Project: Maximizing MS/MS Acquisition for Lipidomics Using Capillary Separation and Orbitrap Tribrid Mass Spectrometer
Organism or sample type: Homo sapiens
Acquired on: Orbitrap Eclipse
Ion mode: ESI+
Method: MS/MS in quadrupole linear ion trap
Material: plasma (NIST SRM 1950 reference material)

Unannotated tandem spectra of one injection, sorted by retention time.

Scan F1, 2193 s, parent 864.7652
mz: 81.0170 83.0030 97.1070 109.1080 133.1270 179.0631 184.0851 264.2510 504.4830 535.7360 549.4100 551.4800 565.5730 577.5311 591.5150 593.8540 604.5461 805.6260
Abundance: 0.248 0.099 0.106 0.150 0.138 0.101 0.827 0.104 0.106 0.145 0.171 0.230 0.560 0.472 1.000 0.099 0.116 0.103

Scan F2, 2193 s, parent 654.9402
mz: 278.3190 354.9631 383.2801 411.4200 430.9180 439.0300 439.8811 470.7961 472.8500 505.8430 508.9600 514.8120 515.2111 532.8970 533.4310 556.8300 614.9090 618.1140
Abundance: 0.281 0.189 0.169 0.168 0.368 0.228 0.174 0.197 0.224 0.707 0.281 0.334 0.172 1.000 0.213 0.346 0.138 0.153

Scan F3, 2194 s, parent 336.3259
mz: 56.9920 59.9760 81.0740 83.0290 95.0700 97.0970 99.0381 100.1160 109.0970 123.0881 137.1250 150.9360 177.0550 191.2240 242.0421 293.9871 318.2310 319.2041
Abundance: 0.468 0.281 0.495 0.453 1.000 0.281 0.268 0.372 0.424 0.731 0.279 0.275 0.270 0.409 0.307 0.246 0.288 0.863

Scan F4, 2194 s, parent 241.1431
mz: 55.0230 69.0201 71.0060 73.0360 80.9871 83.1190 97.0551 109.0431 111.0840 114.0511 121.0101 123.0300 157.1750 166.9700 185.0720 195.0710 213.0600 223.0990
Abundance: 0.716 1.000 0.337 0.221 0.237 0.843 0.339 0.521 0.444 0.279 0.478 0.287 0.286 0.232 0.622 0.243 0.405 0.656

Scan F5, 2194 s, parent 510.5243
mz: 66.9850 84.9560 96.9961 104.0590 135.0810 184.0701 193.1961 219.2501 237.2700 255.1261 357.2210 370.9700 384.7300 385.2191 398.6931 425.7831 427.0690 468.8680
Abundance: 0.059 0.081 0.089 0.146 0.069 0.262 0.084 0.076 0.060 0.070 0.113 0.192 1.000 0.189 0.476 0.062 0.235 0.082

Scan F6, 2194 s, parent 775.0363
mz: 184.0740 239.1531 314.3180 314.9601 315.3160 425.9320 466.8060 467.8560 482.7290 509.9070 513.8361 525.8200 541.9170 577.8020 578.1200 591.0260 605.0171 714.9560
Abundance: 0.176 0.060 0.582 0.063 1.000 0.090 0.050 0.133 0.119 0.224 0.106 0.046 0.153 0.070 0.062 0.071 0.091 0.134

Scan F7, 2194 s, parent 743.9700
mz: 184.1041 384.7380 399.8421 412.7430 427.9260 454.7200 467.7191 469.8150 483.9320 496.5930 496.9650 510.8330 511.9211 526.0690 538.8220 578.7061 620.9250 743.9620
Abundance: 0.228 0.242 0.102 0.386 0.139 0.277 0.094 0.229 0.143 0.137 0.346 0.120 0.792 0.104 1.000 0.164 0.847 0.461

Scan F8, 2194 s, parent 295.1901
mz: 56.9351 73.0321 91.0151 95.0980 123.1180 137.0020 161.1900 175.1330 193.1980 203.0920 220.9171 221.2390 225.0181 227.0140 229.0390 239.1730 249.1620 277.2060
Abundance: 0.099 0.215 0.231 0.017 0.014 0.017 0.017 0.021 0.017 0.016 0.015 0.028 1.000 0.171 0.025 0.017 0.022 0.024

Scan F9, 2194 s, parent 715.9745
mz: 356.7560 384.7530 399.7970 426.8000 441.6830 468.8640 483.8680 510.8940 514.8210 515.7380 537.0120 542.9560 563.8541 564.8190 578.8290 579.1700 591.9360 605.9660
Abundance: 0.319 0.804 0.267 0.912 0.164 0.869 0.415 1.000 0.445 0.126 0.152 0.390 0.275 0.152 0.390 0.254 0.119 0.483

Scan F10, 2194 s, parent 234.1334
mz: 42.9730 54.9720 56.9810 70.9471 82.9890 85.0940 89.0350 101.1080 111.0240 129.0400 147.1700 155.0681 173.0540 177.9891 198.9630 205.9721 216.1390 217.0871
Abundance: 0.048 0.099 0.135 0.048 0.087 0.048 0.079 0.129 0.480 0.140 0.090 0.615 0.793 0.078 0.049 0.073 0.045 1.000

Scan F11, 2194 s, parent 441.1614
mz: 71.0051 81.0921 84.9750 95.0801 99.0810 123.1290 153.0201 159.0411 180.9770 187.0700 265.2030 315.1970 352.0901 356.7050 370.6900 381.2600 385.1021 398.8220
Abundance: 0.040 0.040 0.037 0.052 1.000 0.045 0.060 0.106 0.049 0.039 0.081 0.074 0.317 0.231 0.109 0.172 0.044 0.116

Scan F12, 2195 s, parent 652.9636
mz: 184.0621 197.1150 336.1340 387.8320 429.8610 466.7410 471.8530 477.2360 485.9641 486.8081 504.8870 513.8420 514.2720 529.0420 531.8050 555.8470 588.0180 637.6020
Abundance: 0.154 0.140 0.131 0.156 0.441 0.162 0.566 0.136 0.193 0.197 0.312 0.573 0.150 0.406 0.713 1.000 0.316 0.162

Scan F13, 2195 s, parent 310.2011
mz: 54.9791 56.9360 58.9510 60.0640 68.9600 71.0670 81.0851 83.0180 101.0520 109.1161 111.0150 122.9920 124.1650 149.1240 208.9651 265.1691 275.1541 292.0461
Abundance: 0.169 0.413 0.651 0.139 0.314 0.240 0.156 0.229 1.000 0.251 0.289 0.318 0.124 0.127 0.119 0.248 0.123 0.127

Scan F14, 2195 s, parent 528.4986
mz: 59.9341 85.0270 88.9330 102.0911 104.0831 184.0910 258.0650 287.2320 403.6911 452.3030 511.1260 511.5951 512.0700
Abundance: 0.017 0.013 0.013 0.199 0.662 1.000 0.020 0.013 0.013 0.020 0.013 0.118 0.010

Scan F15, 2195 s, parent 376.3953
mz: 56.8961 81.0211 83.0910 84.9931 95.0510 99.0040 102.0970 107.0851 123.1550 129.9121 135.1330 147.0720 161.1200 170.9940 173.1610 280.2350 341.2650 359.1381
Abundance: 0.409 0.402 0.319 0.230 0.589 0.374 0.201 0.214 0.241 0.193 0.619 1.000 0.562 0.219 0.198 0.357 0.766 0.255

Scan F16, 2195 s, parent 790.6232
mz: 86.0740 87.0801 125.0321 146.9151 184.0390 185.0621 186.0300 187.1040 607.4790 731.5840
Abundance: 0.040 0.012 0.020 0.019 1.000 0.201 0.127 0.011 0.026 0.054

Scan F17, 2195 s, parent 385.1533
mz: 73.0461 91.0701 148.9760 150.9391 167.0620 168.9140 221.1750 222.1231 223.1020 225.0460 225.9451 227.0730 229.0460 238.9480 241.0290 297.1310 301.0010 358.9011
Abundance: 0.220 0.168 0.299 0.115 0.147 0.112 0.131 0.121 0.135 0.422 0.227 1.000 0.117 0.285 0.344 0.113 0.249 0.224

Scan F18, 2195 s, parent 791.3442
mz: 86.0910 104.1270 120.8920 184.0580 185.1180 186.0050 264.0950 314.0230 314.3470 315.3660 522.1260 609.6050 651.6370 668.5580 733.5610 738.7501 774.6790 775.4240
Abundance: 0.042 0.013 0.020 1.000 0.013 0.016 0.030 0.024 0.183 0.259 0.016 0.042 0.022 0.012 0.055 0.012 0.051 0.073

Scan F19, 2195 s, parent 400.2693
mz: 57.0111 58.0631 71.0611 83.0480 88.0690 101.0640 102.0690 110.8921 128.9280 165.1351 198.9780 200.0410 221.2110 239.0960 249.1240 267.1340 277.2280 295.0630
Abundance: 0.461 0.140 0.208 0.137 0.594 0.308 0.135 0.199 0.138 0.221 0.269 0.138 0.120 0.390 0.865 1.000 0.515 0.373

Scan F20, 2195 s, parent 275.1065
mz: 56.9471 80.9470 95.1001 105.0181 107.1110 109.1160 121.1000 123.1120 146.9371 149.0770 159.1280 161.1590 165.0810 175.1001 177.1220 197.1330 201.0820 257.1211
Abundance: 0.122 0.121 0.152 1.000 0.136 0.119 0.094 0.338 0.102 0.195 0.111 0.082 0.111 0.118 0.097 0.539 0.153 0.375

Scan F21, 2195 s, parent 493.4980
mz: 57.0060 69.0311 71.0780 81.0600 83.0760 85.1060 97.1210 102.0751 109.1201 111.0900 123.1430 135.1120 167.0881 209.0770 219.2050 237.2230 409.6660 433.1310
Abundance: 0.414 0.537 0.653 0.507 0.397 0.356 0.804 0.688 0.548 0.348 0.311 0.323 0.345 0.430 0.730 1.000 0.404 0.480

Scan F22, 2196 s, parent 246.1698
mz: 54.9180 57.9810 68.9341 83.0551 97.0730 98.8800 101.0050 111.0600 114.0800 115.0380 161.9270 183.0210 185.9651 189.9640 204.1780 211.2360 218.0611 228.0260
Abundance: 0.226 0.065 0.423 0.188 0.065 0.108 0.161 0.099 0.102 1.000 0.202 0.107 0.088 0.064 0.084 0.063 0.113 0.177

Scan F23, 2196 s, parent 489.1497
mz: 56.9171 73.0640 74.0910 105.1080 120.0530 123.0270 135.0591 197.0911 328.2831 335.2650 377.1570 393.0821 397.0850 401.0200 411.1460 418.8240 419.2590 461.3040
Abundance: 0.074 0.117 0.121 1.000 0.084 0.525 0.076 0.072 0.146 0.088 0.230 0.101 0.080 0.226 0.564 0.349 0.170 0.071

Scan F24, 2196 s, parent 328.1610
mz: 56.9650 70.9840 72.9620 95.0480 98.9060 152.9961 154.1650 187.0671 221.0811 225.1051 226.9890 229.1320 229.9830 233.9760 239.0710 250.9980 268.1880 293.0681
Abundance: 0.055 0.053 0.057 0.044 0.212 0.050 0.052 0.058 0.765 0.322 0.048 0.060 0.060 0.086 1.000 0.083 0.048 0.059

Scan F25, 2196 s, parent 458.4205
mz: 69.0250 84.9701 88.0451 109.0280 127.1410 152.8880 177.9020 181.0200 187.1351 198.8770 203.0480 308.3500 315.0640 356.7280 357.7021 359.0940 387.3111 402.2281
Abundance: 0.070 0.075 0.228 0.140 1.000 0.124 0.072 0.396 0.093 0.122 0.536 0.602 0.076 0.070 0.093 0.098 0.072 0.130

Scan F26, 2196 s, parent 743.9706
mz: 184.0540 185.0650 286.2581 414.8570 429.7461 456.6811 470.7680 471.8120 497.9561 498.8770 513.8781 516.8000 527.9730 540.8010 580.7520 622.3660 622.8650 703.9370
Abundance: 0.574 0.095 1.000 0.159 0.084 0.098 0.045 0.054 0.046 0.151 0.174 0.063 0.040 0.238 0.084 0.043 0.290 0.050

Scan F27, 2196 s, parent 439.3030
mz: 56.9410 67.0851 70.8890 80.9561 82.9680 84.9821 95.1070 109.0870 123.0970 326.7110 327.1211 338.8241 345.2780 379.3710 383.1511 383.7711 421.3600 422.5060
Abundance: 0.092 0.021 0.017 0.025 0.027 0.020 0.026 0.037 0.048 0.017 0.896 0.017 0.019 0.160 1.000 0.027 0.075 0.020

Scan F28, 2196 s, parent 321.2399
mz: 56.9981 66.9080 69.0001 83.1090 94.9870 97.1230 99.0230 107.1260 109.1051 111.1030 121.1361 122.9920 148.9481 153.0410 163.0800 233.1260 302.9640 303.3480
Abundance: 0.379 0.160 0.620 0.425 0.507 0.568 1.000 0.154 0.332 0.303 0.487 0.254 0.308 0.145 0.178 0.136 0.164 0.361

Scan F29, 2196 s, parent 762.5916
mz: 86.0320 124.8710 184.0320 185.1110 186.0200
Abundance: 0.037 0.019 1.000 0.285 0.106

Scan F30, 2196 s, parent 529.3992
mz: 56.9621 84.9010 86.0720 95.0670 102.0590 104.1251 105.0061 111.1290 123.0530 163.1891 184.0211 290.9090 346.2830 359.1160 410.6780 411.1721 452.3371 511.3700
Abundance: 0.014 0.022 0.034 0.022 0.224 0.771 0.018 0.024 0.019 0.014 1.000 0.017 0.061 0.021 0.017 0.021 0.027 0.179

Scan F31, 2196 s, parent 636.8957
mz: 97.1300 264.2491 267.9060 268.3000 286.2940 339.2401 356.6900 368.4051 386.6811 400.6590 428.7470 442.7820 470.7461 484.8900 512.9180 538.9060 554.9971 618.7760
Abundance: 0.029 0.046 0.037 1.000 0.144 0.031 0.033 0.315 0.055 0.033 0.049 0.032 0.089 0.042 0.074 0.035 0.047 0.630

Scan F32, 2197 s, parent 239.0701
mz: 56.9351 59.0060 69.0260 71.0711 72.9071 81.0000 83.0310 89.0120 91.0591 105.0201 109.0800 119.0370 123.0580 133.0420 137.0020 161.0290 183.0520 221.0181
Abundance: 0.416 0.128 0.165 0.161 0.445 0.092 0.103 0.233 0.684 0.241 0.194 0.110 0.166 0.166 0.106 0.098 0.105 1.000

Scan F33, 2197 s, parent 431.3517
mz: 57.0101 73.0520 123.1070 148.8540 150.9920 165.1360 167.0361 189.2130 205.1991 207.0330 221.2190 327.0331 343.0630 344.9140 359.0121 359.8421 360.8860 413.3011
Abundance: 0.352 0.373 0.203 0.191 0.162 0.411 1.000 0.140 0.131 0.355 0.132 0.133 0.371 0.233 0.167 0.141 0.778 0.202

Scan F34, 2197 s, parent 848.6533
mz: 95.0260 149.1410 166.9330 184.0981 203.0930 225.0210 239.1220 240.1181 295.0340 298.9611 313.2060 438.9200 571.6600 721.5690 763.5740 780.5360 789.3330 789.6630
Abundance: 0.058 0.067 0.054 1.000 0.053 0.058 0.082 0.052 0.104 0.088 0.060 0.065 0.089 0.096 0.059 0.150 0.091 0.105

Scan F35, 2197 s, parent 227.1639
mz: 55.0111 56.9530 69.0440 73.0001 81.0970 83.0780 85.0691 95.0721 98.9380 100.0960 107.0430 109.1401 111.0720 120.9500 122.9700 134.9841 153.0280 209.0340
Abundance: 1.000 0.026 0.028 0.170 0.017 0.454 0.012 0.022 0.018 0.042 0.020 0.019 0.015 0.014 0.013 0.011 0.013 0.038

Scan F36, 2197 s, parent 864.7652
mz: 95.1340 146.8930 184.0590 265.0251 551.4651 552.5340 566.1981 566.6110 578.4980 591.5360 592.0020 592.3630 592.6900 597.5860 631.5200 721.4601 780.5450 780.9100
Abundance: 0.119 0.281 0.262 0.120 0.102 0.550 0.099 0.246 0.445 0.211 0.101 0.605 0.418 0.478 0.092 0.873 1.000 0.120

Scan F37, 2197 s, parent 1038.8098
mz: 104.1420 124.8500 184.0410 290.0840 330.2100 382.0331 421.0441 435.9720 623.5600 666.4250 693.3310 783.5120 783.9270 789.6860 818.3830 850.6670 889.4720 925.2930
Abundance: 0.072 0.025 1.000 0.056 0.035 0.028 0.036 0.032 0.040 0.037 0.025 0.025 0.041 0.030 0.028 0.056 0.030 0.035

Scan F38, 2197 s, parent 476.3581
mz: 73.0250 91.0421 117.1070 149.0211 166.9861 221.0611 223.1060 225.0511 227.0430 239.0780 281.0860 285.0210 295.1170 299.0190 313.1130 354.9731 369.1270 381.3321
Abundance: 0.147 0.100 0.046 0.567 0.451 0.862 0.037 0.996 0.158 1.000 0.188 0.063 0.793 0.900 0.165 0.148 0.880 0.197

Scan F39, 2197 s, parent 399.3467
mz: 56.9980 71.0530 88.0500 101.0451 111.0911 129.0340 147.0540 151.0931 165.0311 198.9961 239.1720 249.1830 267.1460 277.2410 356.8640 358.9180 372.4570 372.8481
Abundance: 0.731 0.508 0.554 0.326 0.348 0.402 0.240 0.309 0.475 0.293 0.615 1.000 0.833 0.812 0.593 0.416 0.472 0.765

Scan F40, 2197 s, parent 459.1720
mz: 73.0680 91.0230 149.0430 149.9760 158.9370 167.0010 221.1500 222.0400 225.0240 226.0690 227.0201 239.0360 239.9910 296.1210 299.0320 299.9850 370.1400 383.2471
Abundance: 0.366 0.214 0.614 0.388 0.718 0.509 0.262 0.549 1.000 0.540 0.302 0.655 0.692 0.267 0.445 0.871 0.310 0.435

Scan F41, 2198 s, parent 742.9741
mz: 184.1470 382.7861 383.9480 411.6700 411.9970 426.7961 453.8010 467.7430 469.0900 495.8580 496.1920 509.8321 510.8560 524.8430 537.8760 538.2180 577.8750 619.9291
Abundance: 0.562 0.120 0.120 0.120 0.204 0.308 0.359 0.158 0.179 0.309 0.255 0.170 0.545 0.144 0.683 0.348 0.131 1.000

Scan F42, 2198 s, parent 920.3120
mz: 91.0770 149.0060 166.9430 221.0180 225.0301 238.1531 239.0480 295.2620 299.0660 369.1490 400.4510 483.3070 485.4000 597.3650 652.5610 776.8410 780.5420 835.6910
Abundance: 0.095 0.421 0.450 0.925 0.819 0.088 1.000 0.291 0.684 0.477 0.090 0.094 0.097 0.117 0.280 0.168 0.090 0.415

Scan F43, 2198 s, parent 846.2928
mz: 74.0751 148.9520 167.0280 184.1070 221.0791 222.2001 224.9080 225.9850 226.9241 239.1240 240.0150 280.9630 295.1490 298.9640 354.9341 543.3920 570.4200 788.5640
Abundance: 0.295 0.236 0.253 0.451 0.924 0.283 0.617 0.298 0.183 0.694 0.562 0.159 0.306 1.000 0.174 0.175 0.295 0.248

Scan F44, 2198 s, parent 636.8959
mz: 268.2900 269.2241 286.1940 340.3961 357.7511 368.2890 368.6700 369.3531 401.6880 402.1210 427.8210 429.8430 443.6760 471.7380 472.0831 513.8500 619.4401 619.7640
Abundance: 0.756 0.686 0.068 0.087 0.063 0.154 0.061 0.221 0.088 0.057 0.055 0.051 0.054 0.054 0.078 0.082 0.052 1.000

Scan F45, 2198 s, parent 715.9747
mz: 358.8480 386.7260 400.7701 401.9570 428.4741 428.9050 443.7720 470.9350 485.8740 512.8740 516.8410 517.7450 523.9610 544.8641 565.9440 580.9791 593.9841 608.0320
Abundance: 0.301 0.638 0.224 0.297 0.264 0.542 0.379 0.800 0.399 1.000 0.434 0.233 0.223 0.500 0.413 0.607 0.215 0.628

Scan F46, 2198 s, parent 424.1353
mz: 56.9740 58.9060 99.0641 100.9621 123.0700 143.1140 186.2250 224.1290 230.9051 292.1020 351.8100 352.2161 353.7170 357.0260 378.8460 382.0731 406.1391 424.1340
Abundance: 0.051 0.044 1.000 0.030 0.040 0.048 0.031 0.025 0.025 0.025 0.050 0.239 0.398 0.037 0.038 0.051 0.056 0.134

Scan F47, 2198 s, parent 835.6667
mz: 71.0340 86.0670 86.9960 125.1020 147.0060 184.0090 185.0350 630.4791 652.6660 653.2780 776.6141 776.9840 777.3150
Abundance: 0.012 0.111 0.011 0.027 0.055 1.000 0.148 0.023 0.530 0.015 0.294 0.021 0.013

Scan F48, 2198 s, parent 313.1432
mz: 54.9521 56.9470 69.0400 81.0080 91.0250 92.0591 97.0630 111.1020 121.0841 139.0491 149.0610 150.8570 185.0340 187.0180 203.1400 225.1220 226.1280 227.1070
Abundance: 0.413 0.350 0.171 0.268 0.414 0.235 0.298 0.143 0.555 0.977 0.320 0.162 0.354 0.136 1.000 0.176 0.445 0.124

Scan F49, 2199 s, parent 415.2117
mz: 71.0300 73.0880 74.0760 91.0000 92.1000 98.8831 119.0561 120.0711 128.9610 133.0480 135.0660 151.0440 205.0940 216.1430 255.2990 345.0150 345.9091 398.4360
Abundance: 0.029 0.046 0.052 0.041 0.016 0.025 1.000 0.521 0.036 0.043 0.056 0.028 0.022 0.033 0.027 0.029 0.093 0.023

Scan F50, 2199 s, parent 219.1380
mz: 54.9050 56.0070 82.9471 84.0051 89.0380 100.0560 101.0490 111.0220 112.0240 115.9060 154.9621 156.0320 159.9740 162.0390 172.9531 173.9300 199.9211 203.0231
Abundance: 0.102 0.049 0.050 0.068 0.028 1.000 0.073 0.153 0.165 0.033 0.065 0.315 0.038 0.040 0.030 0.127 0.029 0.028

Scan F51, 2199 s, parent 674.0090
mz: 314.1100 353.7650 368.8320 381.6900 382.2841 396.7800 397.4460 398.1521 424.0291 438.8400 465.8470 480.8191 507.8910 522.8320 523.2791 536.8470 550.0290 581.9190
Abundance: 0.108 0.253 0.107 0.501 0.106 0.138 0.154 0.121 0.272 0.107 0.525 0.350 0.428 0.369 0.095 0.132 1.000 0.186

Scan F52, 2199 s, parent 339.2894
mz: 56.9620 69.0321 71.0161 81.0060 83.0961 84.1190 85.0370 93.1110 97.0571 98.0851 109.1281 111.0100 112.0640 121.0600 135.0680 283.2031 304.1820 322.2510
Abundance: 0.841 0.777 0.393 0.514 0.768 0.262 0.294 0.245 1.000 0.283 0.287 0.443 0.266 0.354 0.360 0.393 0.475 0.410

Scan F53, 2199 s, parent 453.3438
mz: 70.9020 88.9970 95.0880 97.0100 100.0910 121.0600 163.0400 207.9760 209.2080 210.2120 226.2220 227.1690 236.9310 276.8860 336.2660 355.8630 393.2041 435.3531
Abundance: 0.088 0.153 0.198 0.073 0.178 0.074 0.074 0.112 0.127 0.576 0.130 0.091 0.073 0.071 0.146 0.186 0.114 1.000

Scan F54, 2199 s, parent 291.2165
mz: 56.9400 58.9500 81.0270 85.0160 95.0430 105.0510 106.9660 109.1111 121.0510 123.1141 157.0881 175.0920 197.0630 213.1340 229.2341 249.2521 255.1320 273.2050
Abundance: 0.210 0.139 0.110 0.087 0.066 0.281 0.065 0.100 1.000 0.165 0.063 0.071 0.388 0.063 0.076 0.074 0.076 0.253

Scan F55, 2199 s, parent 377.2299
mz: 56.9290 74.0181 102.1350 105.0710 135.0750 145.0670 149.1551 169.1850 179.0461 182.9501 222.1840 276.0390 284.9420 294.1341 318.1811 335.2541 336.1640 336.6800
Abundance: 0.108 0.104 0.709 0.620 0.347 0.106 0.127 0.121 0.250 0.095 0.098 0.104 0.171 0.130 0.150 0.242 1.000 0.156

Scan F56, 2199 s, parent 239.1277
mz: 57.0071 69.0881 72.8791 81.0311 83.0320 89.1170 91.0421 95.0610 97.0560 105.0770 109.0511 122.9880 132.9680 137.0181 160.9311 183.0520 193.1101 221.0600
Abundance: 0.370 0.079 0.381 0.122 0.125 0.221 0.402 0.116 0.109 0.282 0.155 0.153 0.137 0.083 0.128 0.087 0.076 1.000

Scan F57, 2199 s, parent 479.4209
mz: 69.0370 142.0520 149.0600 153.1601 221.0370 222.0791 223.0531 225.0880 226.0791 227.0000 240.0480 242.0761 297.9901 299.9390 301.0230 301.8481 371.9490 461.1980
Abundance: 0.130 1.000 0.190 0.147 0.186 0.183 0.230 0.147 0.178 0.259 0.371 0.127 0.235 0.126 0.157 0.211 0.268 0.151

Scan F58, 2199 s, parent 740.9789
mz: 148.9490 184.0610 184.9431 299.1220 353.9550 423.6880 451.9890 453.4770 466.8051 494.0300 495.7470 507.8900 508.9771 509.5751 520.9950 535.8541 617.7980 722.8651
Abundance: 0.050 1.000 0.107 0.108 0.070 0.052 0.245 0.087 0.070 0.121 0.085 0.096 0.271 0.081 0.070 0.242 0.407 0.088

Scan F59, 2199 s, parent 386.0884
mz: 72.9740 73.9811 91.0660 149.0271 166.8690 221.1420 222.0891 224.9460 226.0370 227.0340 228.0090 239.0710 240.0450 244.9720 298.9480 299.8640 300.2190 358.0020
Abundance: 0.288 0.195 0.226 0.384 0.218 0.298 0.491 1.000 0.908 0.178 0.173 0.343 0.535 0.200 0.163 0.180 0.160 0.842

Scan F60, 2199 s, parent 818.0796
mz: 124.8470 184.0470 185.0730 318.7200 355.1410 400.8060 479.7040 496.8000 515.1711 522.0420 534.2380 553.0121 564.7830 584.8911 617.7810 622.1370 634.5920 638.8871
Abundance: 0.038 1.000 0.263 0.040 0.092 0.039 0.056 0.046 0.037 0.062 0.065 0.124 0.060 0.055 0.051 0.040 0.044 0.039

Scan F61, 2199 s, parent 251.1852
mz: 40.9241 56.9950 58.9320 60.0021 101.1320 119.9471 121.0321 149.1011 149.8910 163.0031 192.0380 196.1281 205.9261 209.1450 220.2410 224.1970 234.1220 235.0840
Abundance: 0.118 0.608 1.000 0.228 0.247 0.104 0.221 0.166 0.100 0.159 0.097 0.585 0.097 0.128 0.095 0.476 0.586 0.899

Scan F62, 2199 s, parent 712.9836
mz: 353.7860 381.8680 382.2960 396.8320 423.6901 424.0970 439.4270 465.7130 466.1040 467.4991 495.2790 495.7301 507.8760 540.0651 571.3990 575.9410 588.7940 603.2150
Abundance: 0.255 0.590 0.248 0.264 0.772 0.332 0.248 0.390 0.337 0.419 0.220 0.259 1.000 0.202 0.251 0.404 0.281 0.214

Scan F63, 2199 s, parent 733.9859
mz: 184.0020 371.7060 384.8010 426.8000 495.4990 510.8330 517.7330 526.7060 527.9930 536.7740 542.9880 579.3810 591.5560 605.9921 610.9131 652.5910 655.8710 679.4200
Abundance: 1.000 0.116 0.110 0.237 0.092 0.207 0.084 0.107 0.077 0.091 0.180 0.080 0.146 0.120 0.117 0.079 0.104 0.087

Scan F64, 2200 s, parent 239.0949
mz: 57.9600 69.0720 72.9451 83.0651 88.9820 91.0960 103.1160 108.9110 110.0540 111.0401 114.0171 123.0810 123.9381 126.1560 149.9421 158.0281 194.1021 222.1110
Abundance: 0.160 0.198 0.482 0.233 0.156 0.218 0.262 0.178 0.157 0.211 0.234 0.235 0.174 0.141 0.172 0.409 0.231 1.000

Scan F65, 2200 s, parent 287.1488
mz: 54.9180 56.9630 69.0530 72.9260 81.0421 97.0750 99.0530 108.9740 111.0360 116.9531 123.1020 135.0750 160.9471 163.1121 227.0910 268.7610 269.1320 270.9380
Abundance: 0.308 0.228 0.633 0.183 0.323 0.258 1.000 0.184 0.578 0.277 0.197 0.177 0.180 0.260 0.207 0.190 0.576 0.268

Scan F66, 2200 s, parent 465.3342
mz: 71.0731 97.1030 111.0791 123.0600 125.0101 139.0790 148.8551 180.8431 251.2650 298.8530 359.9670 360.9160 362.0330 403.1380 405.1801 411.3030 429.4230 431.9450
Abundance: 0.411 0.182 0.231 0.130 0.186 0.139 0.470 0.128 0.156 0.125 0.383 0.633 1.000 0.129 0.130 0.128 0.172 0.611

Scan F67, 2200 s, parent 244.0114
mz: 54.9430 68.9490 73.0100 83.0510 84.9630 97.0771 99.0391 101.0110 111.0070 112.1190 114.9550 118.9241 142.0010 162.0281 162.9190 189.9770 215.9810 218.0510
Abundance: 0.058 0.573 0.071 0.162 0.056 0.101 0.061 0.115 0.108 0.078 1.000 0.062 0.059 0.235 0.058 0.096 0.084 0.166

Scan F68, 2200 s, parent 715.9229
mz: 356.8150 384.7231 399.7810 400.7440 426.7470 441.8860 468.9000 483.9070 495.8200 510.9060 514.9000 536.8090 542.8710 563.9620 564.8370 578.9490 591.9791 605.9921
Abundance: 0.362 0.856 0.295 0.218 0.903 0.377 0.716 0.358 0.127 1.000 0.416 0.127 0.452 0.153 0.206 0.670 0.212 0.479

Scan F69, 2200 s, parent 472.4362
mz: 70.9261 119.1121 123.0230 138.9010 163.1810 202.1440 231.2020 302.2771 306.2980 317.9120 352.1760 356.9821 357.7291 385.0940 387.7220 401.2300 412.1160 419.1970
Abundance: 0.433 0.324 0.252 0.326 0.245 0.332 0.844 0.305 0.237 0.457 0.264 1.000 0.488 0.366 0.247 0.297 0.244 0.345

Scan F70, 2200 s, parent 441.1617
mz: 57.0651 58.9781 99.1040 99.9840 117.0500 123.1550 216.1510 315.2981 335.3711 353.2010 357.3850 357.7960 358.1780 371.4531 371.9160 382.3210 399.9131 407.3320
Abundance: 0.143 0.269 1.000 0.392 0.201 0.125 0.116 0.115 0.160 0.130 0.134 0.249 0.116 0.305 0.513 0.236 0.504 0.180

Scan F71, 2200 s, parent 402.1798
mz: 73.0300 98.9751 100.0360 149.0540 149.9570 166.9270 167.9870 171.1620 221.1051 222.1470 225.0260 226.0081 226.9400 239.0220 239.9960 296.1350 300.1180 314.2350
Abundance: 0.217 0.828 0.282 0.184 0.236 0.186 0.172 0.275 0.412 0.601 0.860 1.000 0.159 0.519 0.575 0.795 0.351 0.239

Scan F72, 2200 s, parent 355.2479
mz: 56.9701 70.9770 72.9430 83.0070 91.0480 95.0411 109.0790 121.1031 147.0680 161.0450 165.1350 221.0770 249.1640 267.1681 269.0250 277.1281 284.9590 295.1880
Abundance: 0.206 0.044 0.520 0.061 0.560 0.046 0.038 0.037 0.071 0.037 0.075 0.036 0.226 0.151 0.079 0.079 1.000 0.036

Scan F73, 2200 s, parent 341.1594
mz: 54.9110 56.9591 57.9940 71.0220 73.0041 80.9990 83.0750 85.0720 91.0721 95.0090 96.9650 99.0540 111.1330 123.0570 269.1550 323.2690 324.9340 326.9530
Abundance: 0.170 0.132 0.029 0.095 0.814 0.059 0.039 0.051 0.552 0.052 0.039 1.000 0.025 0.027 0.052 0.037 0.222 0.026

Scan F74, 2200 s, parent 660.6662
mz: 264.2080 266.2550 278.3290 282.2610 296.2890 382.6631 410.6590 411.0810 425.7180 439.7320 452.7920 467.7560 481.7350 494.8550 509.8250 523.8350 536.9750 618.8760
Abundance: 0.342 0.141 1.000 0.044 0.155 0.075 0.088 0.066 0.125 0.031 0.146 0.102 0.031 0.210 0.201 0.074 0.283 0.196
